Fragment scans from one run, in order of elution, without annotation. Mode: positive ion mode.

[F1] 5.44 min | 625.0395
477.9888 4
540.0056 11
558.0182 4
622.0288 100
623.0313 18

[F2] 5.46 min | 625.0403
477.9890 4
540.0063 11
558.0186 3
622.0283 100
623.0308 17

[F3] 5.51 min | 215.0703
84.9597 9
90.9034 10
103.0063 8
149.9381 8
184.1128 100
185.1160 6
196.1142 5
212.1079 87
213.1109 10

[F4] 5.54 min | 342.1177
184.1116 6
212.1061 6
268.0968 100
269.0999 13
276.0887 3
280.0623 9
298.0769 12
305.0845 7
314.0872 15
316.0858 22
317.0893 4
319.0979 10
328.1028 11
333.1149 4
334.0965 17
335.1013 4
342.1170 10

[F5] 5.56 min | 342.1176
184.1117 6
212.1071 15
268.0972 100
269.1010 28
270.1016 4
280.0660 14
286.1091 5
298.0765 17
299.0823 6
305.0800 6
314.0867 21
316.0867 17
317.0880 3
319.0971 11
328.1012 21
333.1118 5
334.0985 20
335.1025 3
342.1184 17

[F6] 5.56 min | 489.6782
268.0975 37
269.1009 6
298.0753 4
305.0819 9
314.0870 29
316.0875 6
319.0971 19
328.1025 52
329.1044 5
333.1125 57
334.1071 7
342.1179 100
343.1200 12
370.0953 4
388.1076 7
489.6757 7

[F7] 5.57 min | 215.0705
84.9937 7
103.0064 8
131.9292 5
168.0821 4
184.1123 88
185.1173 9
196.1127 5
212.1071 100
213.1101 12

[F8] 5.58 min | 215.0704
56.9671 4
82.9804 4
84.9596 4
84.9951 5
103.0064 7
121.0171 4
156.0806 9
168.0801 4
184.1123 90
185.1163 20
196.1151 5
212.1071 100
213.1094 20

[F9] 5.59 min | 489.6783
268.0974 38
269.1035 5
280.0632 4
298.0717 6
305.0839 6
314.0866 28
316.0855 9
319.0972 17
320.0958 3
328.1024 44
329.1032 7
333.1133 44
334.1146 8
335.1101 4
342.1176 100
343.1203 11
370.0929 5
388.1059 8
390.1018 4
487.0483 3
489.6753 6

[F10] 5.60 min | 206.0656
84.9593 38
184.1123 100

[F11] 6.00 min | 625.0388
477.9904 4
540.0062 11
558.0175 4
622.0295 100
623.0323 18

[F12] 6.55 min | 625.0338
477.9900 4
540.0064 12
558.0180 4
622.0292 100
623.0323 18

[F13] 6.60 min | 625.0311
477.9886 4
540.0062 12
558.0161 4
622.0289 100
623.0312 18

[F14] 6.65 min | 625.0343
475.9933 3
477.9908 5
540.0073 12
558.0172 4
622.0295 100
623.0325 16

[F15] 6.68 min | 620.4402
125.9916 5
269.9378 6
287.9480 4
289.9438 5
290.9255 4
291.9402 4
329.9613 3
331.9536 12
333.9508 4
351.9624 7
352.9501 3
353.9572 5
373.9677 4
393.9730 19
395.9696 3
411.9819 4
413.9773 11
415.9769 13
416.9627 4
455.9880 20
457.9856 6
475.9958 16
477.9916 34
478.9859 4
540.0076 100
541.0103 10
558.0173 33
602.0243 3

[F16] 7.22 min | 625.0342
477.9902 4
540.0062 12
558.0169 4
622.0286 100
623.0320 17

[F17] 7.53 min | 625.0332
477.9878 4
540.0071 11
558.0139 3
622.0287 100
623.0311 17

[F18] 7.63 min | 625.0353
477.9895 4
540.0071 11
558.0173 3
622.0287 100
623.0309 17

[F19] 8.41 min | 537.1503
73.0473 22
74.0486 7
149.0433 11
167.0520 8
207.0319 17
223.0634 89
224.0642 14
225.0444 43
226.0468 15
256.2632 7
266.9988 40
267.9987 8
268.9992 10
281.0504 27
282.2788 7
285.0098 69
286.0102 14
287.0068 8
299.0628 66
300.0605 18
301.0638 7
355.0702 100
356.0697 32
357.0711 40
371.1009 25
372.1023 9
373.0949 7
497.2792 8

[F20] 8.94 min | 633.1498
149.0454 2
223.0632 7
224.0628 5
225.0612 6
226.0404 3
227.0466 2
266.9999 4
268.9959 2
281.0522 2
282.0623 2
283.0569 2
285.0078 3
286.0070 2
287.0052 4
288.0079 2
299.0631 6
300.0641 4
301.0654 4
343.0188 2
355.0709 8
356.0750 5
357.0692 19
358.0685 4
360.0244 2
361.0223 2
372.0972 2
373.0973 3
633.1495 100

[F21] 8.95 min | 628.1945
73.0466 9
149.0443 5
207.0325 7
223.0643 55
224.0661 7
225.0438 20
226.0415 5
266.9991 14
281.0523 16
282.0522 6
285.0095 30
286.0095 9
287.0070 5
297.0840 10
299.0628 38
300.0638 7
301.0570 6
341.0157 9
355.0706 100
356.0708 37
357.0681 19
358.0689 5
359.0294 19
360.0338 4
371.1018 22
372.1032 8
429.0879 10
430.0885 5

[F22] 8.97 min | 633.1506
73.0459 4
223.0618 11
224.0620 5
225.0585 5
226.0528 2
266.9994 3
268.0051 2
268.9962 4
281.0536 3
283.0506 5
285.0100 5
286.0084 3
287.0101 3
299.0638 5
300.0619 3
301.0600 6
343.0127 2
355.0710 9
356.0717 7
357.0664 17
358.0676 6
359.0638 3
360.0301 2
361.0249 5
371.1071 2
373.1001 3
431.0869 2
633.1495 100

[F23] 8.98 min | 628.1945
73.0454 9
91.0568 5
149.0437 5
167.0542 9
207.0338 8
223.0636 54
224.0643 14
225.0429 28
267.0006 21
267.9998 6
281.0522 23
282.0559 6
285.0107 39
286.0120 7
287.0070 5
299.0621 45
300.0626 12
301.0573 5
341.0181 12
355.0695 100
356.0704 41
357.0678 30
359.0280 25
360.0269 7
371.1006 28
372.1033 8
373.0833 10
429.0906 11

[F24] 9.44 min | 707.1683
149.0469 2
223.0634 4
224.0667 2
225.0596 3
268.9991 1
281.0511 3
282.0496 1
283.0471 2
285.0049 2
286.0141 1
287.0066 1
299.0591 4
300.0659 3
301.0616 4
341.0170 2
343.0182 4
355.0718 7
356.0703 6
357.0661 11
358.0692 3
359.0290 3
360.0388 2
361.0271 3
362.0232 1
371.1013 2
373.0933 3
431.0869 4
707.1669 100

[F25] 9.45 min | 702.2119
73.0463 10
149.0442 11
167.0562 8
223.0642 42
224.0640 8
225.0419 9
266.9988 10
281.0524 17
285.0100 22
286.0095 5
287.0027 5
297.0801 9
299.0620 35
300.0623 10
301.0576 5
341.0204 23
342.0168 7
355.0705 100
356.0706 35
357.0666 20
359.0280 36
360.0285 14
361.0269 11
371.1010 24
372.1032 9
429.0880 18
430.0911 6
445.1209 8

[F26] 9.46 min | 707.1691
223.0628 3
224.0666 2
225.0612 4
269.0000 2
281.0497 3
282.0529 1
283.0483 2
285.0088 1
286.0095 2
287.0079 2
288.0054 2
299.0626 4
300.0667 2
301.0634 3
342.0264 2
343.0187 2
355.0692 8
356.0686 6
357.0694 8
358.0713 3
359.0308 3
360.0297 3
361.0244 3
371.0973 2
373.0965 3
429.0891 2
431.0842 2
707.1685 100

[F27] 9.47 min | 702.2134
73.0459 11
149.0462 8
167.0562 8
223.0633 46
224.0647 9
225.0450 17
266.9991 13
281.0508 17
285.0097 17
286.0084 8
297.0852 10
299.0630 38
300.0632 9
341.0176 17
342.0143 7
355.0694 100
356.0717 40
357.0688 11
358.0684 7
359.0312 42
360.0304 11
361.0264 7
371.1015 28
372.1027 10
373.0901 6
429.0871 15
430.0890 9
445.1214 9

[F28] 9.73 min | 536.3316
223.0672 6
253.0413 30
254.0458 6
256.2616 8
281.2966 8
282.2808 100
283.2850 17
299.3095 13
300.3117 5
309.1062 67
310.1085 9
355.0659 9
363.1717 6
363.7933 5
365.1685 51
366.1730 12
367.1742 5
379.7816 5
383.1792 6
421.2301 7
499.2747 11

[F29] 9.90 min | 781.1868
149.0425 5
223.0632 5
281.0499 5
285.0112 6
286.0107 4
287.0119 4
298.0833 3
299.0620 6
300.0656 5
301.0556 2
302.0631 2
341.0175 3
343.0192 3
355.0707 19
356.0703 12
357.0682 17
358.0692 5
359.0284 5
360.0311 4
361.0265 4
371.1006 7
372.1019 5
373.1014 4
374.0995 2
429.0884 2
431.0870 5
432.0849 3
781.1873 100

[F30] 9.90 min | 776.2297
149.0453 7
167.0555 6
223.0638 31
224.0656 5
225.0443 9
266.9968 9
281.0504 21
282.0540 5
285.0099 19
297.0827 12
299.0640 40
300.0614 14
301.0596 5
341.0173 15
355.0699 100
356.0704 33
357.0701 18
359.0288 29
360.0262 12
361.0287 7
371.1003 35
372.1041 10
373.0916 11
429.0889 25
430.0879 12
431.0862 8
445.1198 9
446.1218 6

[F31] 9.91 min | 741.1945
73.0462 8
147.0660 13
149.0445 36
167.0549 24
207.0352 7
221.0828 17
225.0440 20
239.0954 29
281.0514 41
282.0514 14
285.0088 10
299.0616 100
300.0642 24
301.0599 12
326.9682 6
341.0182 20
342.0198 10
344.9771 9
355.0690 24
356.0717 8
359.0296 45
360.0272 13
361.0244 8
415.0368 26
416.0367 8
417.0353 9
429.0887 17
503.1053 6

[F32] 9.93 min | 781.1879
73.0462 4
149.0459 4
223.0635 9
224.0654 4
225.0435 7
281.0519 7
282.0486 3
283.0504 4
285.0088 6
287.0060 4
299.0632 14
300.0640 7
301.0574 7
341.0197 6
343.0164 4
355.0709 24
356.0700 18
357.0679 19
358.0702 5
359.0296 7
360.0305 6
361.0295 7
371.1005 5
372.1020 6
373.0987 6
429.0882 5
431.0872 5
781.1879 100

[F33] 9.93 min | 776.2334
149.0458 9
167.0551 6
223.0629 30
224.0642 7
225.0433 10
266.9975 10
281.0528 20
285.0101 25
297.0820 8
299.0634 35
300.0654 11
301.0597 7
341.0175 16
342.0169 6
355.0704 100
356.0707 29
357.0681 21
359.0291 30
360.0294 14
361.0237 6
371.1005 31
372.1040 12
373.1002 10
415.0378 8
429.0895 27
430.0901 8
431.0867 7
445.1183 9

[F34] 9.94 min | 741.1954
73.0474 14
147.0653 15
149.0447 39
167.0548 25
221.0840 13
225.0429 17
239.0958 23
281.0515 52
282.0530 17
283.0507 13
285.0105 14
299.0624 100
300.0623 25
301.0604 19
326.9643 8
341.0195 31
344.9781 11
355.0705 18
356.0678 9
359.0280 49
360.0310 19
361.0269 11
415.0390 29
416.0396 14
429.0919 12
430.0878 11
503.1047 7
505.1050 7

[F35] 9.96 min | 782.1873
149.0422 3
190.9016 4
223.0619 8
224.0620 4
225.0621 3
282.0543 4
283.0444 3
285.0074 4
287.0156 5
288.0044 3
299.0624 6
300.0582 3
301.0573 6
355.0710 10
356.0654 9
357.0694 21
358.0707 8
359.0314 6
360.0238 4
361.0304 4
362.0319 4
372.0984 4
373.1008 8
374.0979 5
430.0948 3
431.0841 5
432.0845 5
782.1863 100

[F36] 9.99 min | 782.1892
223.0673 8
283.0564 6
301.0645 6
355.0703 10
356.0778 19
357.0648 16
360.0682 6
372.1133 6
431.0893 7
782.1888 100

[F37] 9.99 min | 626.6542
190.9009 6
394.9689 4
413.9772 4
415.9757 3
476.9956 5
478.9924 3
479.9933 4
540.0073 6
541.0098 20
542.0093 3
559.0208 7
622.0311 5
623.0316 100
624.0348 69
625.0397 11

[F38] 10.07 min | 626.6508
190.9034 6
355.0724 3
393.9776 3
394.9785 4
456.9977 6
476.9993 5
477.9936 7
478.9893 9
540.0081 5
541.0082 12
542.0148 7
559.0218 7
622.0189 5
623.0325 100
624.0351 82
625.0389 7

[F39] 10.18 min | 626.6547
223.0606 3
287.9436 3
331.9521 4
394.9707 4
476.9959 4
477.9974 6
478.9915 5
540.0084 4
541.0118 14
542.0043 5
559.0190 4
560.0178 4
622.0270 4
623.0310 100
624.0317 75
625.0364 11

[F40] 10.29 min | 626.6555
355.0696 4
394.9724 4
457.9869 3
477.0020 4
478.0022 4
478.9926 6
539.9971 3
541.0114 11
542.0076 6
559.0256 4
622.0281 6
623.0319 100
624.0343 65
625.0431 9

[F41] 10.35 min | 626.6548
190.9004 4
355.0715 3
457.9901 4
477.0036 4
478.9925 4
540.0066 7
541.0065 12
542.0001 5
559.0167 7
622.0284 3
623.0319 100
624.0334 81
625.0355 7

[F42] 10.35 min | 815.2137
73.0471 8
147.0647 9
149.0453 15
167.0551 12
221.0847 29
222.0866 7
225.0453 25
226.0450 7
239.0956 45
240.0984 15
266.9972 16
281.0510 33
282.0548 8
285.0119 26
286.0056 9
299.0622 70
300.0626 17
301.0587 14
341.0181 18
345.9840 7
355.0707 100
356.0697 41
357.0669 27
359.0298 23
360.0299 15
415.0323 17
419.0008 7
429.0862 7

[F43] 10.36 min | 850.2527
149.0451 7
167.0560 5
221.0859 5
223.0636 24
224.0633 5
225.0447 8
266.9991 6
281.0542 13
285.0106 17
286.0116 4
297.0828 8
299.0623 33
300.0631 9
341.0182 15
342.0180 4
355.0701 100
356.0703 37
357.0670 25
359.0282 29
360.0294 10
371.1017 30
372.1018 13
373.0951 10
415.0384 4
429.0897 23
430.0872 14
431.0890 6
445.1196 8

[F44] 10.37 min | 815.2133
147.0656 10
149.0462 14
167.0553 18
221.0843 19
225.0436 22
226.0437 6
239.0952 39
240.0969 7
266.9998 10
281.0511 23
282.0494 9
285.0115 19
299.0621 52
300.0596 8
301.0611 6
326.9659 6
341.0164 12
342.0164 5
344.9805 6
355.0703 100
356.0710 36
357.0690 21
359.0290 18
360.0297 7
415.0374 10
416.0364 6
417.0337 6
429.0894 8

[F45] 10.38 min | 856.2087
73.0473 6
190.9038 10
223.0625 21
224.0665 8
281.0526 7
283.0458 12
285.0090 9
287.0107 7
299.0617 23
300.0625 9
301.0607 8
343.0136 10
355.0698 32
356.0724 29
357.0696 48
358.0663 17
359.0271 20
360.0335 7
361.0264 17
371.1010 11
372.1011 8
373.1012 19
374.1025 11
429.0876 9
430.0894 9
431.0864 15
432.0848 11
856.2103 100

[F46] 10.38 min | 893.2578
147.0646 6
149.0448 7
167.0570 7
221.0825 7
223.0641 12
225.0425 11
239.0936 11
281.0498 12
285.0122 12
299.0609 31
300.0619 7
341.0214 11
355.0702 100
356.0699 31
357.0680 19
359.0281 23
360.0261 9
361.0256 6
371.1014 25
372.0992 7
373.0915 9
415.0343 10
429.0894 28
430.0911 12
431.0919 8
445.1205 9
446.1245 8
503.1022 8

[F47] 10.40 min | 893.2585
149.0453 13
167.0550 6
221.0861 11
223.0643 14
225.0435 7
239.0986 9
267.0010 7
281.0527 21
285.0108 18
299.0633 27
301.0622 5
341.0175 11
342.0173 8
355.0708 100
356.0705 25
357.0715 22
358.0670 6
359.0291 34
360.0309 5
371.0997 24
372.1039 10
373.0803 8
415.0377 10
429.0905 28
430.0882 12
431.0898 6
445.1246 10
446.1209 6

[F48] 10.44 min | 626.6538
190.9023 4
289.9458 3
394.9727 4
456.9940 5
475.9949 3
478.9860 5
540.0089 4
541.0132 20
542.0150 6
622.0297 8
623.0320 100
624.0352 65
625.0294 12

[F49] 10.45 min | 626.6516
190.9008 5
291.9439 3
415.9673 3
476.9991 5
477.9982 3
478.9861 6
541.0059 13
542.0097 6
559.0236 4
622.0250 4
623.0317 100
624.0326 61
625.0343 9

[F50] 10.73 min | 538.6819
223.0654 5
251.0497 5
266.9957 6
281.2959 22
282.2805 100
283.2809 21
285.0154 7
299.3041 16
300.3074 4
301.0558 4
309.1068 4
318.7922 13
336.8058 6
355.0715 12
356.0706 7
357.0696 5
363.7948 23
365.7957 5
371.1642 7
381.7979 6
408.7924 16
409.7855 4
415.8138 4
426.7934 12
453.7900 13
471.7934 4

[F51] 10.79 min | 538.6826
224.0649 5
225.0645 7
264.2704 9
280.8673 7
281.2950 27
282.2805 100
283.2814 34
299.0629 9
299.3109 11
318.7942 17
319.7996 5
336.8054 12
337.8038 8
343.8209 5
355.0669 10
356.0733 6
363.7909 20
364.7935 6
371.1056 7
379.7922 8
381.7966 19
408.7887 12
426.8026 20
453.7869 14
471.7938 8

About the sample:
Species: Acinonyx jubatus
Acquired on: maXis
Run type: standard
Project: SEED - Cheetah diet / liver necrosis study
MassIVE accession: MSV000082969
